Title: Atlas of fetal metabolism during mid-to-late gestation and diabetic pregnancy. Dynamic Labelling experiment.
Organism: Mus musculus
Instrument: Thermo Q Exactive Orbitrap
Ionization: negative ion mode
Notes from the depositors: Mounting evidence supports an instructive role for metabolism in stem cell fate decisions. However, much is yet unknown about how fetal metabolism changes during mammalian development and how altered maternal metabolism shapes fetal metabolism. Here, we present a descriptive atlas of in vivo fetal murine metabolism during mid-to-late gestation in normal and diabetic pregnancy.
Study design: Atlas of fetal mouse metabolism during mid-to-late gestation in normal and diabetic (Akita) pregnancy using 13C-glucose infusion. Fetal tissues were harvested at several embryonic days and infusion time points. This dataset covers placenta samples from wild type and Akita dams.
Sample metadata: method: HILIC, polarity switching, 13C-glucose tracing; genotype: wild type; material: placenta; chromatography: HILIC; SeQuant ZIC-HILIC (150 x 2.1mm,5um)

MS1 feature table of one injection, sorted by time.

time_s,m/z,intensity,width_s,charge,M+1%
369,327.158,1.5e5,18,-,-
369,383.202,1.4e5,12,-,-
369,137.057,1.2e5,15,-,-
369,144.974,1.1e5,21,-,-
369,217.032,1.0e5,12,-,-
369,96.968,9.7e4,15,-,-
369,584.338,9.2e4,12,-,-
369,240.972,8.9e4,18,-,-
369,101.026,8.4e4,15,-,-
369,183.065,8.2e4,15,-,-
369,150.016,7.8e4,15,-,-
369,123.005,7.0e4,15,-,-
369,222.961,6.8e4,15,-,-
369,265.030,6.3e4,15,-,-
369,281.004,6.2e4,15,-,-
369,179.068,5.2e4,12,-,-
369,282.131,4.8e4,12,-,-
369,402.116,4.8e4,12,-,-
369,306.041,4.1e4,15,-,-
369,312.111,3.7e4,15,-,-
369,178.971,3.5e4,15,-,-
369,198.070,3.3e4,12,-,-
369,112.039,3.0e4,51,-,-
369,276.891,2.8e4,15,-,-
369,324.993,2.6e4,15,-,-
369,141.972,2.3e4,24,-,-
369,256.049,2.2e4,18,-,-
371,540.348,1.6e5,12,-,-
371,381.223,1.6e5,12,-,-
371,360.105,1.5e5,15,-,-
371,330.080,1.4e5,12,-,-
371,119.033,1.4e5,15,-,-
371,198.110,1.3e5,15,-,-
371,220.082,1.2e5,12,-,-
371,210.037,1.1e5,9,-,-
371,285.535,1.1e5,18,-,-
371,339.139,1.0e5,9,-,-
371,344.131,9.0e4,12,-,-
371,233.005,8.9e4,12,-,-
371,362.085,8.5e4,12,-,-
371,705.411,7.7e4,12,-,-
371,467.223,6.8e4,12,-,-
371,155.010,6.3e4,12,-,-
371,300.119,5.3e4,12,-,-
371,169.010,5.2e4,12,-,-
371,158.987,5.0e4,15,-,-
371,123.901,4.7e4,24,-,-
371,159.029,4.5e4,12,-,-
371,153.031,4.2e4,12,-,-
371,113.000,4.1e4,12,-,-
371,256.946,3.7e4,12,-,-
371,300.936,3.4e4,12,-,-
371,320.074,3.2e4,12,-,-
371,340.967,2.3e4,12,-,-
374,310.077,1.6e5,18,-,-
374,309.093,9.9e4,18,-,-
374,379.244,5.7e4,12,-,-
378,162.956,8.3e4,175,-,-
378,272.088,6.1e4,21,-,-
378,435.172,3.9e4,33,-,-
380,430.128,1.4e5,12,-,-
380,417.999,1.4e5,15,-,-
380,262.015,1.4e5,12,-,-
380,207.988,1.2e5,15,-,-
380,128.001,8.1e4,12,-,-
380,337.090,7.8e4,12,-,-
380,159.065,5.2e4,25,-,-
380,313.050,4.2e4,18,-,-
383,121.990,1.6e5,15,-,-
383,228.063,1.4e5,12,-,-
383,298.023,1.3e5,18,-,-
383,81.951,1.3e5,12,-,-
383,310.996,9.7e4,12,-,-
383,165.994,5.3e4,15,-,-
386,245.945,1.5e5,22,-,-
386,301.911,1.2e5,18,-,-
386,408.915,1.2e5,15,-,-
386,80.964,1.1e5,122,-,-
386,181.971,1.0e5,12,-,-
386,329.024,9.0e4,15,-,-
386,263.955,6.7e4,12,-,-
386,228.992,6.1e4,12,-,-
390,137.034,1.4e5,26,-,-
390,317.885,1.3e5,12,-,-
390,383.857,1.2e5,9,-,-
390,190.034,1.0e5,75,-,-
390,399.830,9.2e4,9,-,-
390,367.882,7.2e4,9,-,-
390,361.875,5.1e4,9,-,-
390,163.060,3.7e4,26,-,-
393,110.071,1.2e5,16,-,-
393,232.009,6.2e4,29,-,-
393,365.050,5.3e4,13,-,-
393,208.985,4.8e4,16,-,-
393,209.065,4.3e4,19,-,-
393,313.955,3.7e4,13,-,-
393,206.046,3.6e4,26,-,-
393,144.000,2.1e4,23,-,-
396,331.554,1.3e5,19,-,-
396,112.987,1.2e5,16,-,-
